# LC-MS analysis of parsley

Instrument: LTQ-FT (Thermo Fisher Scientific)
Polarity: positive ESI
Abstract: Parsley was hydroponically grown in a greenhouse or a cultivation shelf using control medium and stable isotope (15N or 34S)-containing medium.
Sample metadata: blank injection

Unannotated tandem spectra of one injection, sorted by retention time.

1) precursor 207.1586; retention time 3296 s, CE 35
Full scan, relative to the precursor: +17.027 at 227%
89.0000|22
133.0418|54
144.9238|32
150.9956|100
189.0345|8

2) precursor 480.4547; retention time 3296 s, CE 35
154.2011|23
239.1707|18
247.0394|17
269.0672|23
323.0156|20
335.0812|30
337.0428|48
361.0321|22
394.8771|18
405.3156|41
410.0168|39
421.2369|17
423.4161|100
425.8893|23
426.9209|37
430.8224|25
433.8876|41
436.1279|29
445.1549|62
455.8857|41
461.9989|73
462.6791|74

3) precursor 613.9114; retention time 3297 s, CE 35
293.1793|49
356.1973|66
356.8979|32
397.3955|56
420.4554|47
483.0228|68
485.3640|43
509.4721|94
522.9856|35
553.4211|63
554.5906|29
567.6830|38
572.4008|100
585.6194|43
593.3696|57
595.1337|78

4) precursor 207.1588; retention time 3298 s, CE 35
88.9829|23
133.0004|61
145.0710|40
151.0636|100
189.1507|7

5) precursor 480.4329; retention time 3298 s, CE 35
153.2008|8
154.1372|7
209.1270|16
246.2549|11
265.2549|16
271.0747|19
349.1553|39
355.3743|7
382.3458|11
383.0041|8
402.4178|24
423.3029|24
433.9719|11
435.1399|18
435.7817|9
438.9546|64
444.8124|16
453.0306|7
459.4865|33
460.3611|10
462.1854|89
463.1717|100

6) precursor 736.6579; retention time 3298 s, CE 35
435.2634|45
508.1584|39
529.3657|62
625.1484|60
639.9507|68
648.9261|100
689.7550|74
690.9373|100
718.2747|39

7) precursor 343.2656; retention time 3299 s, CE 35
269.1307|4
307.1923|6
325.3323|100

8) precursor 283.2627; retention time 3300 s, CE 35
80.9005|7
93.0129|6
95.0384|27
96.9671|6
108.9639|18
120.9033|6
123.0337|6
135.0483|13
136.9026|9
149.1335|16
163.1167|17
177.1971|13
191.1656|5
207.0588|5
225.1461|8
237.0755|9
240.9079|10
241.9252|5
247.2766|46
265.0850|100
266.1250|5
267.0146|7

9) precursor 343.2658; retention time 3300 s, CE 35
307.2073|6
325.1918|100

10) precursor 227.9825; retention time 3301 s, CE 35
168.9266|5
186.9203|100
191.1384|7
193.0864|11
209.0670|7
210.1834|21
211.0211|8

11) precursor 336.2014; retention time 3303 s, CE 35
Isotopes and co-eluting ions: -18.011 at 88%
100.9331|7
113.0762|12
114.8866|7
123.0731|31
131.0065|8
145.1766|6
155.1908|5
169.1505|39
173.0246|9
194.8650|8
209.1949|5
214.8354|7
231.8863|6
235.1027|9
249.0462|10
251.2839|39
276.1932|6
295.0966|13
300.0816|20
300.6843|20
318.2213|100
319.1920|44

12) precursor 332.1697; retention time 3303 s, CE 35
226.9202|9
254.8975|12
296.7251|15
314.1913|45
314.9964|100
